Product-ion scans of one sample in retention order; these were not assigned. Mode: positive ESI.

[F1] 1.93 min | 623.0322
287.945;0.063
289.944;0.092
291.936;0.066
331.955;0.150
351.953;0.086
393.971;0.263
395.959;0.063
413.977;0.199
415.965;0.127
455.986;0.227
457.980;0.074
475.994;0.239
477.991;0.400
540.005;1.000
541.011;0.125
558.020;0.374
559.023;0.059
623.032;0.917

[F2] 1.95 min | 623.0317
287.946;0.056
289.942;0.070
291.940;0.060
331.954;0.140
333.952;0.051
351.958;0.086
393.970;0.233
395.967;0.049
413.979;0.161
415.973;0.122
455.988;0.221
457.982;0.097
475.994;0.266
477.989;0.402
540.008;1.000
541.006;0.111
558.017;0.367
623.032;0.899

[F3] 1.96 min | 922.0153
621.900;0.041
622.034;0.026
678.009;0.034
790.000;0.033
922.015;1.000

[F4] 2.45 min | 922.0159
301.067;0.137
397.015;0.027
455.110;0.026
789.992;0.063
886.156;0.026
922.020;1.000

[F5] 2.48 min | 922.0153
207.079;0.027
226.023;0.028
296.107;0.031
301.043;0.061
301.069;0.208
302.040;0.038
302.074;0.045
303.073;0.040
332.113;0.035
459.892;0.024
511.208;0.026
646.131;0.027
677.964;0.028
789.998;0.051
792.040;0.025
922.014;1.000

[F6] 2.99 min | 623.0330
269.936;0.052
287.948;0.068
289.942;0.081
329.957;0.061
331.955;0.126
351.956;0.086
393.969;0.278
395.970;0.056
413.981;0.139
415.970;0.132
455.985;0.218
457.983;0.064
475.995;0.267
477.988;0.427
540.005;1.000
541.008;0.092
558.017;0.340
623.032;0.906

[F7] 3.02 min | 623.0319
289.941;0.066
290.927;0.055
331.952;0.133
351.961;0.108
353.954;0.055
373.962;0.061
393.968;0.265
413.978;0.165
415.974;0.145
455.987;0.235
457.984;0.068
475.993;0.219
477.989;0.405
478.989;0.061
540.005;1.000
541.009;0.144
558.019;0.370
623.032;0.953

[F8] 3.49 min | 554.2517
148.003;0.145
213.123;0.059
482.221;0.161
483.234;0.048
488.210;0.043
498.201;0.047
500.219;0.151
501.235;0.045
516.203;0.050
518.239;0.491
519.242;0.158
520.245;0.082
534.222;0.084
536.244;0.268
537.241;0.076
538.251;0.061
552.233;0.055
554.249;1.000

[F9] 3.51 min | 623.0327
289.942;0.068
291.934;0.049
331.951;0.085
351.958;0.098
353.952;0.063
373.964;0.052
393.968;0.213
395.971;0.054
413.977;0.139
415.975;0.132
455.984;0.216
457.982;0.083
475.994;0.204
477.990;0.436
540.006;0.891
541.008;0.122
558.019;0.355
623.033;1.000

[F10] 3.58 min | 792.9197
126.021;0.026
208.062;0.022
319.241;0.021
337.250;0.077
380.184;0.023
462.266;1.000
463.269;0.295
464.266;0.089
480.278;0.182
481.281;0.050
482.275;0.021
498.289;0.056
500.213;0.245
501.218;0.072
502.209;0.020
516.298;0.020
518.224;0.085
519.222;0.020

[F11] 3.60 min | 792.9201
126.020;0.030
161.132;0.023
208.063;0.025
337.251;0.085
338.256;0.032
380.186;0.024
462.266;1.000
463.269;0.302
464.267;0.088
480.276;0.171
481.283;0.054
498.287;0.050
499.292;0.020
500.214;0.246
501.218;0.080
502.214;0.025
518.225;0.085
519.228;0.029

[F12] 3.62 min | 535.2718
126.020;0.134
159.114;0.075
161.132;0.146
199.147;0.100
208.063;0.127
319.240;0.124
337.252;0.274
338.252;0.074
462.266;0.876
463.267;0.247
464.267;0.078
480.278;0.077
484.248;0.092
500.212;0.648
501.215;0.163
518.224;1.000
519.228;0.292
520.227;0.120

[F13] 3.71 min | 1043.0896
462.265;1.000
463.268;0.292
464.271;0.103
480.276;0.281
481.275;0.087
498.285;0.278
499.288;0.072
516.294;0.248
517.300;0.071
518.305;0.046
520.268;0.068
530.255;0.026
538.182;0.030
538.281;0.740
539.284;0.222
540.290;0.067
1031.589;0.058
1032.587;0.030

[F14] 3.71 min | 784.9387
319.242;0.033
337.251;0.080
338.255;0.034
462.264;1.000
463.270;0.299
464.267;0.117
480.277;0.222
481.282;0.055
484.248;0.114
485.250;0.037
498.285;0.068
502.261;0.095
516.300;0.050
520.269;0.193
521.274;0.069
538.283;0.506
539.286;0.163
540.282;0.045

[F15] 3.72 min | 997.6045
317.226;0.067
335.236;0.521
336.241;0.134
337.250;0.080
353.246;0.101
410.268;0.940
411.271;0.251
428.278;1.000
429.280;0.268
446.288;0.911
447.292;0.259
462.266;0.854
463.269;0.270
464.298;0.556
465.304;0.133
480.278;0.185
482.310;0.334
483.308;0.081

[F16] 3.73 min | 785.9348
148.000;0.039
208.065;0.044
337.253;0.102
462.266;1.000
463.271;0.390
464.266;0.093
480.277;0.261
481.279;0.070
484.247;0.080
498.286;0.085
500.212;0.036
502.257;0.071
516.300;0.039
520.274;0.151
521.275;0.055
538.282;0.430
539.283;0.124
540.275;0.053

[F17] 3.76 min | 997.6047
335.235;0.139
336.239;0.035
337.250;0.064
410.267;0.273
411.267;0.080
428.279;0.286
429.285;0.068
444.278;0.040
446.288;0.227
447.292;0.062
462.265;1.000
463.269;0.280
464.291;0.105
480.278;0.201
481.282;0.057
482.307;0.067
498.286;0.084
516.298;0.040

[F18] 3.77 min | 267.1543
95.087;0.097
105.066;0.108
108.006;0.221
109.098;0.141
117.071;0.088
119.087;0.132
120.087;0.119
126.019;1.000
139.080;0.096
143.086;0.117
145.054;0.095
146.093;0.153
207.114;0.091
230.134;0.096
248.149;0.150
249.993;0.162
251.164;0.131
252.139;0.108

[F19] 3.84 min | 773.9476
126.020;0.027
161.130;0.019
199.146;0.025
208.064;0.017
319.237;0.021
337.250;0.084
338.252;0.026
382.202;0.026
460.251;0.016
462.265;1.000
463.269;0.314
464.266;0.089
465.263;0.016
480.277;0.180
481.278;0.057
482.281;0.012
498.290;0.068
499.288;0.022

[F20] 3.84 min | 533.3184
126.020;0.402
159.114;0.203
161.129;0.242
199.147;0.456
208.063;0.327
213.164;0.202
227.141;0.145
319.244;0.247
335.236;0.161
337.249;0.644
408.290;0.210
462.262;1.000
463.267;0.425
480.277;0.178
500.212;0.638
501.222;0.181
518.224;0.723
519.229;0.269

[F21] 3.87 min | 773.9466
126.024;0.042
161.135;0.024
185.139;0.025
255.065;0.035
335.242;0.023
337.250;0.082
382.205;0.037
410.263;0.028
428.273;0.024
462.156;0.039
462.266;1.000
463.192;0.035
463.268;0.325
464.264;0.117
465.262;0.023
480.281;0.184
481.283;0.048
498.287;0.066

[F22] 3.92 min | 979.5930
126.020;0.051
319.238;0.030
335.233;0.036
337.249;0.124
353.245;0.044
355.262;0.042
410.267;0.067
428.280;0.128
446.287;0.266
447.292;0.094
460.251;0.034
462.265;1.000
463.269;0.289
464.277;0.118
480.275;0.520
481.279;0.153
482.276;0.050
498.290;0.055

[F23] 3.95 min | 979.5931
335.237;0.164
337.250;0.114
353.243;0.096
410.265;0.251
411.274;0.114
428.280;0.452
429.281;0.104
446.287;0.655
447.292;0.188
460.259;0.082
462.265;1.000
463.270;0.323
464.295;0.346
478.257;0.084
480.274;0.329
481.275;0.093
496.269;0.097
498.282;0.119

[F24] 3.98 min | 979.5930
253.193;0.350
307.241;0.164
335.235;0.340
353.246;0.224
410.267;0.991
411.270;0.288
428.276;0.669
429.283;0.171
446.288;0.477
462.265;1.000
463.268;0.264
464.296;0.301
478.260;0.367
480.277;0.566
481.281;0.179
496.273;0.455
498.284;0.195
514.282;0.167

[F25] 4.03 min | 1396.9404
337.251;0.010
412.283;0.427
413.286;0.120
414.290;0.019
430.293;0.401
431.297;0.115
432.302;0.017
448.304;0.627
449.308;0.174
450.312;0.028
466.315;1.000
467.318;0.280
468.322;0.045
931.627;0.207
932.631;0.124
933.633;0.038

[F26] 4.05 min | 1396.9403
412.282;0.421
413.286;0.122
414.289;0.018
430.293;0.397
431.296;0.112
432.299;0.016
448.304;0.630
449.307;0.179
450.310;0.031
466.314;1.000
467.318;0.276
468.322;0.045
931.625;0.180
932.630;0.109
933.634;0.034

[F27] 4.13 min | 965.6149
126.021;0.013
201.162;0.017
208.064;0.015
337.251;0.024
339.266;0.032
412.283;0.252
413.287;0.080
430.294;0.139
431.298;0.041
448.304;0.065
449.308;0.018
464.281;1.000
465.284;0.299
466.284;0.086
467.285;0.015
482.292;0.098
483.296;0.030
500.304;0.015

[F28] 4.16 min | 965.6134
161.130;0.013
201.164;0.017
208.063;0.016
337.252;0.029
339.266;0.028
412.283;0.260
413.286;0.079
430.295;0.135
431.297;0.036
448.305;0.062
449.308;0.017
464.281;1.000
465.285;0.307
466.285;0.097
467.283;0.016
482.291;0.099
483.294;0.030
500.302;0.018

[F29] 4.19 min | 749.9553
126.020;0.011
201.163;0.019
208.061;0.016
215.180;0.011
339.267;0.034
464.281;1.000
465.285;0.296
466.281;0.087
467.285;0.018
482.292;0.125
483.296;0.033
484.293;0.013
500.301;0.020

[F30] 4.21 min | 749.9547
126.021;0.011
201.163;0.020
208.063;0.018
215.179;0.012
321.259;0.011
339.268;0.035
464.281;1.000
465.285;0.305
466.281;0.084
467.284;0.020
482.292;0.129
483.297;0.036
484.294;0.011
500.302;0.019

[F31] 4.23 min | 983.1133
339.263;0.010
412.284;0.057
413.285;0.014
430.295;0.049
431.300;0.014
448.305;0.033
449.310;0.012
464.282;1.000
465.285;0.287
466.284;0.097
467.293;0.021
482.292;0.420
483.294;0.130
484.291;0.043
500.302;0.159
501.306;0.045
502.304;0.016
965.611;0.016

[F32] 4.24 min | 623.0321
287.945;0.056
289.942;0.071
290.928;0.049
331.954;0.133
351.962;0.080
393.971;0.260
413.979;0.155
415.975;0.148
455.985;0.225
457.985;0.052
475.995;0.209
477.988;0.425
478.987;0.049
540.006;0.970
541.010;0.118
558.019;0.329
559.022;0.051
623.032;1.000

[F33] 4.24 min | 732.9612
126.021;0.017
161.130;0.014
201.164;0.032
215.179;0.018
288.126;0.014
321.255;0.014
337.252;0.019
339.264;0.041
412.284;0.097
413.286;0.029
430.296;0.046
431.293;0.015
464.281;1.000
465.285;0.286
466.283;0.092
467.284;0.017
482.291;0.107
483.300;0.032

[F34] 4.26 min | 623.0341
289.943;0.078
291.937;0.061
331.952;0.105
351.958;0.080
353.956;0.054
393.968;0.212
395.964;0.044
413.976;0.158
415.972;0.143
455.987;0.214
457.983;0.069
475.992;0.206
477.989;0.362
478.990;0.053
540.005;1.000
541.011;0.122
558.018;0.326
623.031;0.955

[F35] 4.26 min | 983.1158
412.283;0.076
413.286;0.027
430.293;0.073
431.295;0.025
446.293;0.025
448.308;0.055
464.281;1.000
465.285;0.302
466.285;0.111
467.319;0.021
482.292;0.383
483.295;0.125
484.292;0.035
500.300;0.145
501.304;0.049
965.617;0.030
966.620;0.017
981.593;0.017

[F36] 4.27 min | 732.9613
126.022;0.019
208.065;0.038
215.175;0.021
337.255;0.017
339.268;0.046
412.281;0.176
413.289;0.048
414.291;0.018
428.267;0.018
430.295;0.082
431.296;0.029
446.286;0.041
448.307;0.026
464.281;1.000
465.285;0.362
466.282;0.070
482.291;0.096
483.291;0.047

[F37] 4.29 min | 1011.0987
462.268;0.044
464.282;1.000
465.285;0.303
466.283;0.085
480.273;0.037
482.292;0.432
483.295;0.120
484.293;0.053
500.305;0.155
501.302;0.058
504.273;0.067
522.154;0.027
522.287;0.784
523.288;0.241
524.284;0.073
999.610;0.079
1000.612;0.049
1001.603;0.026

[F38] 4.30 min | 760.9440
148.001;0.025
201.161;0.028
208.065;0.026
339.269;0.043
464.283;1.000
465.286;0.302
466.281;0.085
482.294;0.126
483.296;0.037
486.264;0.205
487.258;0.057
504.277;0.293
505.279;0.103
506.281;0.033
522.204;0.056
522.283;0.603
523.292;0.176
524.282;0.079

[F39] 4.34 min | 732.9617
126.021;0.018
201.165;0.026
208.064;0.028
215.178;0.012
321.260;0.012
339.267;0.040
412.284;0.035
413.285;0.013
430.295;0.048
431.299;0.018
448.308;0.033
464.281;1.000
465.285;0.297
466.285;0.084
467.287;0.020
482.292;0.105
483.296;0.030
500.301;0.014

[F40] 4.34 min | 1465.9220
430.296;0.034
448.306;0.037
464.282;1.000
465.284;0.254
466.280;0.091
482.292;0.701
483.296;0.222
484.294;0.065
500.304;0.398
501.306;0.124
502.301;0.041
965.619;0.122
966.629;0.066
967.625;0.040
981.595;0.035
999.605;0.297
1000.604;0.171
1001.610;0.085

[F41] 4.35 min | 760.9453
148.004;0.033
339.260;0.038
462.266;0.020
464.282;1.000
465.284;0.319
466.282;0.088
467.282;0.024
482.293;0.140
483.294;0.048
484.279;0.020
486.263;0.252
487.268;0.080
504.275;0.255
505.278;0.075
506.281;0.027
522.286;0.546
523.294;0.176
524.286;0.074

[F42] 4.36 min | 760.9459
148.004;0.025
201.162;0.022
339.266;0.030
464.155;0.027
464.280;1.000
465.283;0.292
466.279;0.079
482.292;0.097
483.290;0.038
486.261;0.201
487.271;0.074
488.270;0.020
500.294;0.025
504.276;0.292
505.280;0.072
522.284;0.495
523.283;0.153
524.279;0.047

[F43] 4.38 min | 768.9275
126.021;0.035
175.152;0.019
201.161;0.030
208.063;0.031
215.177;0.022
339.269;0.077
464.281;1.000
465.284;0.267
466.279;0.097
482.291;0.073
483.298;0.026
486.272;0.024
487.264;0.020
502.228;0.064
503.241;0.021
504.250;0.023
520.235;0.033
522.284;0.082

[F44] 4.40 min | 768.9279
201.164;0.049
208.069;0.023
215.181;0.030
302.139;0.029
339.269;0.054
340.268;0.026
464.149;0.031
464.283;1.000
465.222;0.031
465.285;0.326
466.280;0.129
467.275;0.040
482.291;0.054
486.268;0.026
502.232;0.069
504.236;0.030
504.266;0.025
522.287;0.100

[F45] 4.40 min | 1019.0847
462.269;0.069
464.282;1.000
465.285;0.300
466.288;0.069
467.287;0.032
482.294;0.409
483.299;0.100
484.297;0.041
498.290;0.036
500.304;0.086
501.309;0.039
504.278;0.073
522.284;0.415
523.286;0.130
965.497;0.034
983.539;0.032
999.603;0.031
1001.539;0.032

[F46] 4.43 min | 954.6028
464.281;1.000
465.285;0.302
466.282;0.097
467.286;0.020
482.293;0.415
483.296;0.112
484.292;0.042
500.304;0.124
501.309;0.049
502.310;0.015

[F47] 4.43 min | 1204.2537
464.172;0.039
464.282;1.000
465.285;0.286
466.285;0.109
482.292;0.773
483.295;0.224
484.293;0.069
485.303;0.025
500.303;0.424
501.308;0.140
502.298;0.033
981.598;0.043
982.595;0.038
999.412;0.027
999.604;0.502
1000.609;0.312
1001.611;0.170
1002.609;0.055

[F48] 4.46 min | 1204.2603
464.284;1.000
465.286;0.210
466.286;0.093
482.172;0.052
482.294;0.673
483.294;0.261
484.301;0.063
500.301;0.485
501.307;0.094
502.307;0.051
606.423;0.051
607.420;0.060
999.589;0.292
999.620;0.280
1000.618;0.191
1001.616;0.131
1002.553;0.064
1002.622;0.057

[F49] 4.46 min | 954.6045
412.274;0.019
452.328;0.024
464.190;0.050
464.283;1.000
465.172;0.021
465.279;0.428
466.213;0.018
466.290;0.137
467.277;0.030
482.173;0.020
482.290;0.286
483.296;0.114
484.299;0.070
485.292;0.030
500.232;0.024
500.298;0.113
501.311;0.026
502.319;0.030

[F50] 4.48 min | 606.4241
116.067;0.034
130.094;0.022
135.115;0.030
149.129;0.024
154.088;0.023
158.092;0.040
175.082;0.029
175.121;0.121
176.124;0.029
184.075;0.165
201.162;0.023
208.039;0.023
215.116;0.066
232.136;0.025
294.211;0.030
339.259;0.028
588.415;0.038
606.421;1.000

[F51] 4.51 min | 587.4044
104.100;0.020
121.062;0.187
122.068;0.035
135.079;0.097
137.045;0.047
149.095;0.076
150.099;0.019
179.146;0.020
184.073;0.105
191.141;0.356
192.142;0.040
208.167;0.230
209.169;0.030
276.195;0.124
277.199;0.021
294.205;1.000
295.207;0.193
558.013;0.029

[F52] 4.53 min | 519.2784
126.023;0.177
148.003;0.771
189.162;0.066
201.163;0.195
208.065;0.107
215.181;0.079
321.257;0.063
339.265;0.182
361.249;0.060
464.278;0.657
465.277;0.209
466.289;0.080
486.147;0.064
486.260;1.000
487.263;0.122
502.220;0.273
503.226;0.066
504.269;0.244

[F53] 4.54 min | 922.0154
99.011;0.022
126.020;0.019
214.112;0.019
239.188;0.021
275.087;0.021
337.244;0.034
395.271;0.019
412.281;0.158
413.195;0.023
413.277;0.068
422.283;0.022
423.287;0.021
430.285;0.089
431.299;0.050
464.279;0.085
465.283;0.036
466.313;0.018
922.010;1.000

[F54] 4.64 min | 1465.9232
412.286;0.050
430.293;0.097
448.306;0.103
464.282;1.000
465.285;0.268
466.307;0.247
467.320;0.066
482.292;0.827
483.298;0.223
484.300;0.082
500.303;0.464
501.307;0.131
502.308;0.053
965.615;0.192
966.619;0.096
999.610;0.388
1000.607;0.199
1001.612;0.105

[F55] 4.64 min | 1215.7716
412.279;0.084
430.293;0.131
431.287;0.080
448.310;0.229
449.314;0.088
464.282;1.000
465.280;0.162
466.316;0.348
467.321;0.150
482.293;0.676
483.287;0.207
500.301;0.372
501.303;0.112
522.288;0.098
965.617;0.207
966.623;0.141
999.609;0.220
1000.612;0.156

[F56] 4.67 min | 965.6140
201.162;0.018
319.243;0.034
337.250;0.125
338.256;0.030
339.266;0.039
412.283;0.733
413.286;0.187
414.290;0.031
430.293;0.497
431.297;0.129
448.305;0.189
449.307;0.062
464.282;1.000
465.285;0.294
466.311;0.135
467.315;0.035
482.293;0.083
483.296;0.024

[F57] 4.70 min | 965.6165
319.242;0.030
337.251;0.146
338.259;0.040
339.267;0.060
412.283;0.800
413.286;0.243
414.295;0.070
430.295;0.526
431.297;0.141
432.302;0.038
448.303;0.199
449.300;0.047
464.281;1.000
465.286;0.328
466.310;0.165
467.314;0.044
482.289;0.106
483.300;0.029

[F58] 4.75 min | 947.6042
201.164;0.022
208.063;0.015
337.255;0.015
339.268;0.048
355.264;0.015
412.284;0.023
430.294;0.105
431.297;0.026
448.304;0.055
449.309;0.018
464.282;1.000
465.285;0.292
466.284;0.085
467.288;0.015
470.285;0.021
482.294;0.083
483.294;0.026
500.306;0.017

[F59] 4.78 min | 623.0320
289.941;0.069
291.939;0.047
331.952;0.116
351.959;0.086
353.950;0.048
393.970;0.185
395.966;0.041
413.976;0.131
415.970;0.118
455.988;0.209
457.983;0.069
475.994;0.197
477.989;0.359
478.993;0.056
540.006;1.000
541.010;0.129
558.018;0.357
623.032;0.972

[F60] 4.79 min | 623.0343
289.944;0.072
290.927;0.054
331.953;0.121
351.959;0.077
373.962;0.054
393.971;0.244
413.978;0.157
415.971;0.142
455.986;0.186
457.986;0.063
475.992;0.227
477.990;0.392
478.989;0.048
540.006;1.000
541.010;0.114
558.016;0.345
559.023;0.046
623.031;0.902

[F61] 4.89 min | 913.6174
335.236;0.036
337.250;0.064
353.245;0.035
410.267;0.046
412.284;0.352
413.285;0.110
428.277;0.220
429.282;0.090
430.291;0.161
431.297;0.047
448.303;0.053
464.277;0.036
468.270;1.000
469.275;0.308
470.215;0.021
470.283;0.156
471.287;0.049
484.232;0.031

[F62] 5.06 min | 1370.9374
414.300;0.047
415.303;0.019
432.309;0.083
433.311;0.030
450.320;0.065
451.324;0.026
470.287;0.106
471.291;0.036
472.302;1.000
473.306;0.288
474.310;0.042
490.314;0.021
899.634;0.023
900.641;0.019
921.619;0.097
922.624;0.063
923.626;0.021
937.584;0.018

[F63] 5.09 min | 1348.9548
412.282;0.023
414.299;0.588
415.302;0.188
416.303;0.031
430.295;0.052
432.310;0.947
433.314;0.285
434.315;0.047
448.303;0.055
449.281;0.025
450.320;1.000
451.324;0.302
452.327;0.046
897.623;0.033
898.629;0.020
899.638;0.185
900.643;0.107
901.642;0.033

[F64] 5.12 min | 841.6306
158.081;0.028
175.149;0.022
201.162;0.033
215.179;0.022
238.144;0.022
321.257;0.028
339.268;0.105
340.273;0.030
356.294;0.043
391.244;0.100
392.245;0.022
412.284;0.021
414.299;1.000
415.302;0.308
416.306;0.054
432.309;0.218
433.314;0.070
450.322;0.042

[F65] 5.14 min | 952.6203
158.083;0.031
201.164;0.038
321.258;0.030
339.267;0.095
387.324;0.044
414.298;1.000
415.302;0.319
416.307;0.052
432.310;0.377
433.314;0.106
450.322;0.064
451.324;0.023
464.282;0.448
465.285;0.158
466.285;0.039
467.280;0.045
472.303;0.087
482.288;0.034

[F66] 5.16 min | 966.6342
201.161;0.018
215.180;0.019
321.253;0.024
339.264;0.063
383.331;0.049
384.328;0.018
401.342;0.118
402.343;0.038
414.298;1.000
415.302;0.301
416.304;0.048
432.309;0.368
433.313;0.108
434.315;0.019
450.320;0.063
451.322;0.020
472.304;0.020
481.296;0.033

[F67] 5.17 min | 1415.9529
401.334;0.035
414.298;0.528
415.301;0.148
432.309;1.000
433.312;0.280
434.316;0.052
450.320;0.827
451.324;0.272
452.323;0.033
472.302;0.028
481.294;0.059
497.294;0.024
517.320;0.027
899.639;0.134
900.640;0.070
901.646;0.023
966.636;0.061
967.635;0.044

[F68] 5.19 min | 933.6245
126.021;0.027
158.079;0.020
201.163;0.026
321.256;0.025
323.271;0.020
339.267;0.083
340.273;0.025
341.282;0.051
342.286;0.017
414.298;1.000
415.302;0.302
416.306;0.043
432.310;0.294
433.312;0.084
450.320;0.041
466.297;0.543
467.300;0.162
468.299;0.043

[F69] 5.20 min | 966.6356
201.162;0.019
321.258;0.021
339.268;0.055
341.280;0.021
365.319;0.019
383.329;0.043
401.340;0.060
402.347;0.022
414.298;1.000
415.301;0.270
416.306;0.041
432.309;0.391
433.312;0.121
450.320;0.068
451.327;0.025
466.297;0.208
467.299;0.058
481.298;0.043

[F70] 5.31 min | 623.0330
289.944;0.066
290.926;0.053
331.951;0.093
351.960;0.098
353.954;0.060
393.970;0.231
413.978;0.119
415.971;0.122
455.987;0.182
457.982;0.068
475.993;0.204
477.989;0.376
478.980;0.048
540.007;1.000
541.011;0.105
558.017;0.315
621.419;0.105
623.033;0.950

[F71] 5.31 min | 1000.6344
365.322;0.110
383.329;0.770
384.333;0.209
401.339;0.316
402.343;0.091
414.299;0.837
415.304;0.233
432.310;1.000
433.314;0.251
450.319;0.391
451.320;0.125
463.283;0.063
466.299;0.057
481.297;0.563
482.300;0.250
483.296;0.077
855.704;0.067
953.676;0.064

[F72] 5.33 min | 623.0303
289.946;0.060
331.953;0.077
351.959;0.082
353.954;0.054
373.960;0.042
393.970;0.211
413.977;0.134
415.970;0.129
455.985;0.155
457.984;0.061
475.991;0.204
477.989;0.382
540.006;0.954
541.010;0.135
558.017;0.327
559.025;0.050
621.420;0.061
623.032;1.000

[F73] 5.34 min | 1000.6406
365.321;0.121
383.329;0.832
384.332;0.253
401.341;0.375
402.345;0.119
414.297;1.000
415.300;0.345
428.273;0.075
432.309;0.964
433.315;0.367
441.331;0.065
450.320;0.543
451.320;0.166
463.286;0.075
464.286;0.068
481.299;0.783
482.301;0.278
483.283;0.072

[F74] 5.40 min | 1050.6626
365.319;0.168
366.319;0.062
383.330;0.801
384.333;0.267
401.340;0.406
402.345;0.112
419.355;0.071
436.376;1.000
437.379;0.321
438.384;0.061
441.333;0.587
442.333;0.087
454.388;0.109
459.343;0.168
468.303;0.070
481.297;0.268
482.303;0.084
534.346;0.135

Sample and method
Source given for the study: animalia
Acquired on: maXis
Preparation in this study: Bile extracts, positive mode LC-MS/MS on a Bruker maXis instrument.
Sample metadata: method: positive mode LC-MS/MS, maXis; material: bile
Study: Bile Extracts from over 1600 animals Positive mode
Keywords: Bile Acids, Animals, Bile Salts
